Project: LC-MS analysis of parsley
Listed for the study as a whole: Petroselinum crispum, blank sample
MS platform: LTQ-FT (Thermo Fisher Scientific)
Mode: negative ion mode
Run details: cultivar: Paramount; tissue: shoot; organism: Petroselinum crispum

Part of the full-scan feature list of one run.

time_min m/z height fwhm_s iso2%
12.67 244.0675 1.8e5 17 -
12.73 1250.4202 1.8e5 12 19
12.77 374.0938 3.6e5 8 -
12.80 505.0563 2.7e5 8 7
12.83 507.1569 4.9e5 11 -
12.83 908.2744 2.9e5 7 -
12.83 847.1728 2.7e5 6 -
12.86 746.2191 6.5e6 9 4
12.86 1088.3388 5.5e5 9 11
12.86 891.2837 2.7e5 7 -
12.89 477.1462 6.6e5 15 2
12.98 404.1041 1.3e7 19 2
13.04 729.2294 1.1e7 22 5
13.04 387.1140 4.4e6 22 2
13.04 683.2253 9.3e5 22 6
13.04 341.1089 6.1e5 22 -
13.04 1025.3427 3.8e5 22 15
13.11 1071.3489 5.4e5 22 16
13.21 549.1674 8.4e5 22 3
13.23 891.2839 2.6e5 10 8
13.29 875.2878 1.7e6 17 9
13.29 551.1833 2.1e5 16 -
13.32 1217.4080 1.5e5 13 18
13.35 533.1717 1.9e7 24 2
13.35 695.2252 9.2e5 13 7
13.35 1037.3432 2.8e5 13 16
13.45 383.1190 2.0e7 16 1
13.45 191.0555 7.7e5 13 2
13.45 191.0562 7.5e5 21 2
13.48 763.1915 4.3e5 19 6
13.48 1105.3097 2.3e5 17 18
13.51 191.0563 6.0e5 14 3
13.51 421.0754 2.1e5 19 -
13.58 371.1194 6.4e5 14 2
13.63 521.1722 1.3e6 12 3
13.69 415.1092 6.0e5 13 -
13.69 447.1357 1.7e5 11 -
13.72 387.1142 5.0e5 11 2
13.72 729.2301 1.3e5 9 -
13.79 551.1822 4.1e6 8 2
13.79 401.1299 5.5e5 8 -
13.79 799.2128 2.8e5 8 -
13.79 433.1199 2.3e5 8 -
13.79 609.1883 1.5e5 11 -
13.79 893.2993 1.5e5 8 -
13.82 419.1403 2.7e6 6 -
13.82 401.0935 7.8e5 7 -
13.82 209.0667 5.6e5 9 -
13.82 457.0965 2.1e5 6 -
13.85 385.0984 1.3e6 5 -
13.85 713.2352 7.7e5 5 -
13.85 637.1831 1.6e5 7 -
13.88 605.1932 2.0e5 8 -
13.88 643.1720 1.5e5 10 20
13.88 482.1070 1.4e5 5 -
13.90 351.0566 1.1e6 7 2
13.90 309.0461 8.0e5 11 -
13.90 619.1720 6.5e5 10 5
13.90 795.2035 3.5e5 9 10
13.90 337.0775 3.3e5 9 -
13.90 441.0882 3.0e5 9 -
13.90 819.2038 2.6e5 9 -
13.90 781.2242 2.0e5 7 -
13.90 513.1093 2.0e5 9 -
13.90 522.0875 1.8e5 7 -
13.90 838.1320 1.5e5 9 -
13.90 175.0243 1.5e5 9 -
13.90 497.1143 1.3e5 7 -
13.93 482.1084 5.3e5 7 -
13.93 613.1599 3.5e5 9 -
13.93 471.1352 3.2e5 9 -
13.93 267.0357 1.8e5 9 -
13.93 611.1442 1.8e5 11 6
13.93 926.2558 1.3e5 7 -
13.96 306.0764 2.3e5 11 -
13.96 690.2022 1.7e5 9 -
13.99 559.1511 7.4e5 9 3
14.02 517.1406 3.6e5 14 3
14.37 407.0463 1.2e6 13 2
14.37 545.1352 1.1e6 22 3
14.37 379.0516 3.2e5 22 3
14.37 445.0024 2.5e5 15 7
14.37 203.0198 2.1e5 18 -
14.37 203.0191 2.0e5 15 -
14.37 787.1178 1.5e5 18 7
14.37 649.0291 1.4e5 13 5
14.45 203.0192 1.4e5 16 -
14.63 475.1300 5.4e5 22 3
14.63 503.1616 1.7e5 20 4
14.84 763.1178 1.5e5 45 -
14.88 533.1354 4.3e5 45 -
14.92 650.9847 1.5e5 46 4
14.96 421.0022 3.7e5 48 -
15.04 191.0191 2.0e5 18 3
15.07 253.0929 3.3e5 10 -
15.07 613.0290 1.5e5 37 7
15.11 191.0199 1.9e5 12 2
15.11 383.0464 1.6e5 30 -
15.14 191.0194 2.1e5 30 2
15.20 191.0197 1.8e5 21 3
15.23 253.0927 6.0e5 14 -
15.42 253.0926 8.1e5 9 -
15.93 475.1299 2.9e5 95 1
17.33 253.0928 1.3e5 19 -
18.07 253.0928 1.4e5 109 -
20.07 613.1598 5.4e5 6 -
20.07 306.0763 4.3e5 8 -
20.07 619.1722 2.1e5 8 -
20.07 337.0775 1.4e5 8 -
20.10 510.1033 2.2e5 6 -
20.13 498.1030 6.8e5 8 3
20.17 191.0191 1.8e5 14 -
20.17 191.0198 1.6e5 11 -
20.17 395.0465 1.4e5 8 -
20.39 253.0928 1.3e5 34 -
20.83 611.1442 2.4e5 17 7
20.91 253.0928 2.4e5 12 -
21.05 723.2555 4.8e5 15 6
21.05 383.1193 4.8e5 15 2
21.25 253.0926 2.2e6 20 1
21.25 468.1722 1.4e5 20 3
21.31 385.1346 2.4e6 76 1
21.31 339.1295 3.4e5 74 2
21.43 253.0927 1.1e6 19 -
21.54 473.1510 1.3e5 84 -
22.14 253.0929 2.4e5 9 -
22.14 487.1667 1.3e5 47 3
22.71 253.0928 2.1e5 12 -
22.76 457.1559 2.8e5 36 2
23.02 415.1454 1.9e5 14 2
23.18 297.1189 1.3e5 16 2
23.61 253.0928 2.2e5 66 -
23.65 415.1452 7.7e5 14 1
23.65 517.1772 1.6e5 12 2
23.69 487.1665 3.8e5 18 2
24.40 253.0927 2.0e5 31 -
24.75 536.1124 2.1e5 32 8
24.78 473.1875 1.6e5 12 3
24.85 727.2296 2.2e5 12 -
24.88 385.1346 8.3e6 13 1
24.88 339.1294 1.3e6 13 2
24.88 725.2715 4.5e5 10 7
24.88 473.1511 1.8e5 17 2
24.92 455.1404 7.7e5 15 2
24.98 661.1829 3.5e5 11 6
25.10 635.2402 1.6e5 21 6
25.14 253.0928 1.9e5 35 -
25.18 295.1032 2.0e5 11 -
25.37 397.1347 4.3e5 32 2
25.63 253.0928 1.8e5 23 -
26.11 295.1032 3.0e5 15 1
26.11 536.1121 2.8e5 13 7
26.22 397.1347 5.7e5 13 1
26.26 409.1713 1.4e5 28 2
26.37 267.1085 2.5e5 8 -
26.47 253.0929 1.3e5 24 -
26.69 267.1082 1.2e6 17 1
26.90 253.0928 1.3e5 25 -
27.02 267.1084 3.3e5 30 -
27.24 455.1402 5.4e5 21 1
27.28 253.0929 1.3e5 14 -
27.32 749.2351 1.4e5 14 6
27.36 587.1827 1.3e5 12 5
27.48 429.1612 1.4e5 18 2
27.74 423.0602 1.9e5 19 4
27.81 647.2397 9.9e5 13 5
27.81 809.2923 6.3e5 11 8
27.81 455.1406 1.9e5 15 3
28.11 399.1502 9.3e6 16 1
28.11 353.1450 1.5e6 16 1
28.11 471.1718 6.4e5 16 2
28.11 753.3031 2.4e5 12 7
28.11 487.1668 1.6e5 20 -
28.15 416.1409 2.0e5 20 -
28.49 423.0603 1.7e5 12 3
28.57 677.2518 1.5e5 12 -
28.61 593.1730 3.4e5 14 3
28.61 609.2045 1.7e5 17 -
28.65 727.2314 1.7e5 17 6
28.65 657.2623 1.6e5 14 -
28.65 674.2528 1.4e5 12 -
28.69 587.1822 1.4e7 14 5
28.69 293.0878 5.2e5 18 -
28.69 249.0981 4.6e5 14 1
28.69 653.2304 4.0e5 18 -
29.03 593.1726 2.0e5 14 3
29.07 609.2039 2.1e5 12 4
29.07 645.2252 1.6e5 14 4
29.11 587.1825 6.1e6 14 5
29.11 653.2297 4.2e5 16 -
29.15 647.2400 1.3e6 13 4
29.15 249.0981 2.9e5 9 -
29.15 727.2307 1.9e5 11 5
29.19 399.1508 2.8e5 13 -
29.22 657.2604 6.7e5 13 4
29.37 513.1824 1.5e5 15 2
29.56 409.1710 1.5e6 16 1
29.56 773.3442 2.1e5 14 7
29.59 673.2920 3.3e5 11 6
29.59 582.2766 1.5e5 11 4
29.59 309.1189 1.4e5 32 -
29.77 477.1245 6.1e5 15 -
29.77 431.1193 3.2e5 15 -
29.81 650.2298 1.3e5 17 6
29.84 741.2452 1.3e5 17 8
29.88 541.2137 1.4e5 15 3
30.12 477.1246 5.1e5 12 2
30.15 431.1192 3.4e5 21 1
30.19 375.1658 1.5e5 14 -
30.32 433.0985 2.6e5 19 2
30.39 475.1453 4.7e5 12 2
30.63 843.2765 1.7e5 12 9
30.63 741.2461 1.3e5 11 6
30.67 823.3068 2.7e6 11 7
30.70 887.3026 2.6e5 12 9
30.70 823.3436 1.5e5 14 8
30.79 433.0988 1.7e5 14 -
30.83 341.1452 3.8e5 15 2
30.92 411.1503 3.7e6 32 1
30.92 823.3069 2.6e6 12 7
30.98 839.3391 2.5e5 14 8
31.06 473.1874 2.7e5 15 3
31.14 527.1407 1.3e5 13 2
31.24 483.1353 2.0e5 13 2
31.92 391.1605 1.3e6 11 -
32.03 392.1642 2.1e5 18 2
32.33 501.1248 1.8e5 14 2
32.40 423.1506 3.4e5 28 2
32.71 731.2618 3.7e5 12 5
32.75 615.2135 7.0e6 31 5
32.75 675.2717 6.0e5 14 5
32.75 307.1034 4.3e5 31 -
32.75 263.1136 4.2e5 20 -
32.75 784.1503 1.8e5 29 6
32.93 655.2823 2.1e5 22 5
33.01 645.2612 3.3e5 20 5
33.04 739.2661 1.9e6 16 6
33.04 263.1136 3.2e5 11 -
33.04 645.2254 1.7e5 13 6
33.30 477.1610 8.2e5 16 1
33.30 431.1556 5.8e5 16 1
33.34 345.1190 1.7e5 16 -
33.68 449.1662 5.2e5 26 1
33.68 899.3399 1.4e5 21 10
33.74 527.2344 4.4e5 19 2
33.81 895.3082 1.4e5 14 15
33.88 445.1348 2.0e6 28 2
33.88 903.2773 2.3e5 24 12
33.88 503.1409 1.9e5 28 -
33.92 891.2763 8.5e5 13 -
33.92 1057.3061 2.2e5 21 18
33.99 611.1612 1.2e6 25 4
34.09 653.2296 4.5e5 16 6
34.18 813.3013 4.7e6 19 7
34.18 881.3287 1.6e5 17 14
34.27 803.3555 2.0e5 24 12
34.31 413.1659 8.1e6 21 1
34.31 817.3338 3.5e5 17 11
34.31 781.3345 3.5e5 14 8
34.31 430.1568 1.7e5 29 -
34.35 367.1608 1.3e6 19 -
34.35 887.3034 1.3e5 14 -
34.41 675.2714 4.1e5 12 4
34.41 393.1766 1.5e5 28 -
34.51 667.2449 3.7e5 14 4
34.61 299.0771 6.1e5 31 1
34.65 599.1614 7.8e5 16 4
34.68 607.1882 1.4e5 18 -
34.78 624.2227 2.1e5 23 -
34.85 417.1034 1.8e6 12 2
34.85 323.1345 7.5e5 21 2
34.85 647.2763 4.7e5 19 5
34.85 741.2452 2.9e5 12 7
34.85 835.2148 2.2e5 12 9
34.85 717.1880 1.9e5 14 7
34.89 623.2186 9.7e5 23 -
34.96 433.2078 4.0e5 16 1
34.96 687.2865 1.8e5 12 5
35.14 517.1198 1.5e5 23 -
35.31 433.1350 2.0e5 17 2
35.40 595.1666 2.0e5 23 4
35.53 293.1240 1.5e5 22 -
35.56 425.1660 1.3e6 19 1
35.56 673.2919 2.8e5 15 5
35.56 379.1609 2.2e5 17 -
35.56 455.1769 1.9e5 22 2
35.60 863.3764 1.6e5 19 10
35.80 529.2502 2.0e5 14 -
35.91 457.1351 4.0e5 25 2
35.91 783.2357 1.7e5 23 8
35.94 325.0928 7.6e5 29 -
35.94 371.0983 6.9e5 29 -
35.98 651.1919 2.8e6 25 4
35.98 977.2944 2.1e5 23 15
36.01 785.2877 2.0e5 17 11
36.01 751.2670 1.8e5 19 6
36.01 505.1929 1.7e5 21 -
36.09 941.3508 2.1e5 25 13
36.12 705.2613 2.0e5 23 6
36.16 647.2192 2.0e5 23 -
36.19 935.2466 2.6e5 16 12
36.22 809.3076 1.5e6 29 9
36.22 609.1462 3.9e5 18 4
36.22 713.2299 3.0e5 18 8
36.22 1093.3638 1.6e5 16 17
36.22 619.2245 1.4e5 16 -
36.25 483.2079 2.2e6 40 2
36.25 967.4243 4.3e5 25 12
36.28 497.1512 4.7e5 24 2
36.28 871.3449 3.2e5 13 11
36.28 981.3675 1.7e5 13 -
36.32 433.1352 1.7e5 15 -
36.35 433.2080 1.8e5 15 -
36.50 497.1874 3.8e5 19 2
36.50 485.1777 2.7e5 14 -
36.53 531.1830 1.7e5 14 5
36.60 373.1502 3.5e5 17 -
36.63 685.1610 1.1e6 17 6
36.63 639.1563 4.6e5 15 4
36.75 431.1560 1.3e5 29 -
36.88 593.1501 2.8e6 19 3
37.01 785.1931 2.2e5 15 12
37.01 471.1507 1.9e5 15 -
37.04 507.2080 1.1e6 40 2
37.04 353.0877 1.4e5 32 -
37.12 755.2400 2.2e5 15 7
37.22 837.3402 1.7e5 16 12
37.26 447.1502 7.1e6 19 1
37.26 849.3030 5.3e5 14 10
37.26 763.2486 1.9e5 16 8
37.26 747.2354 1.4e5 20 12
37.29 401.1450 1.4e6 19 1
37.29 817.3135 1.9e5 16 10
37.29 464.1411 1.5e5 19 -
37.33 877.2977 2.0e5 16 11
37.36 565.2502 3.6e5 16 3
37.36 737.2873 1.6e5 14 -
37.40 727.2448 7.6e5 12 6
37.49 475.1458 1.3e5 19 -
37.61 459.1508 1.4e5 23 5
37.64 563.2343 7.8e5 15 3
37.64 509.2239 6.2e5 19 3
37.67 695.1448 2.6e6 19 5
37.71 485.2239 8.2e5 14 1
37.71 1135.3752 1.6e5 12 21
37.71 651.1567 1.4e5 19 8
37.74 765.3186 2.1e5 14 12
37.74 1021.2478 1.6e5 21 16
37.81 439.1821 2.7e5 16 2
37.81 437.1664 1.6e5 20 -
37.84 325.0928 3.4e5 34 1
37.84 651.1928 1.6e5 14 5
37.97 375.1660 1.5e5 30 -
38.12 725.1557 6.1e6 18 6
38.15 511.2396 1.7e5 13 -
38.18 583.2029 8.1e5 24 4
38.18 681.1673 2.2e5 18 8
38.21 1165.3851 2.3e5 15 24
38.27 769.1981 2.2e5 13 11
38.31 485.2236 1.6e6 16 1
38.31 439.2185 2.4e5 16 -
38.34 661.2744 2.6e5 13 5
38.34 767.3341 1.9e5 14 6
38.40 509.2240 2.3e5 14 -
38.48 327.1085 1.9e5 19 -
38.51 433.2079 3.3e5 19 -
38.60 377.1815 5.8e5 16 1
38.63 799.2088 5.2e5 13 9
38.68 457.1925 5.3e5 13 1
38.85 883.4175 3.2e5 16 12
38.88 431.1918 2.7e6 16 1
38.88 381.1766 2.0e5 16 -
38.88 879.4078 1.5e5 16 11
38.91 507.2081 9.5e5 21 2
38.91 427.1819 9.4e5 16 1
38.91 531.1354 3.3e5 25 -
38.91 1081.3419 3.1e5 12 20
38.91 1077.3322 1.7e5 14 22
38.98 695.1457 6.2e5 15 5
38.98 651.1564 1.7e5 17 7
38.98 707.3131 1.4e5 15 7
39.04 629.2449 2.9e5 15 4
39.20 498.1617 1.4e5 21 -
39.27 725.1564 2.5e5 16 5
39.46 433.2078 4.6e5 13 -
39.59 505.1927 2.0e5 24 -
39.65 509.2236 1.2e6 17 2
39.65 427.1819 7.8e5 15 1
39.65 381.1765 1.7e5 15 -
39.65 725.1566 1.7e5 17 8
39.65 629.2450 1.3e5 19 -
39.68 569.2087 1.9e5 28 6
39.74 553.1927 1.4e5 19 -
39.87 497.2237 6.4e5 20 2
39.90 543.1355 3.1e5 21 4
39.90 365.1816 2.4e5 16 -
40.04 549.1824 4.9e5 13 3
40.07 461.1665 1.4e5 16 -
40.09 509.2238 6.3e5 18 2
40.09 583.2032 2.8e5 18 5
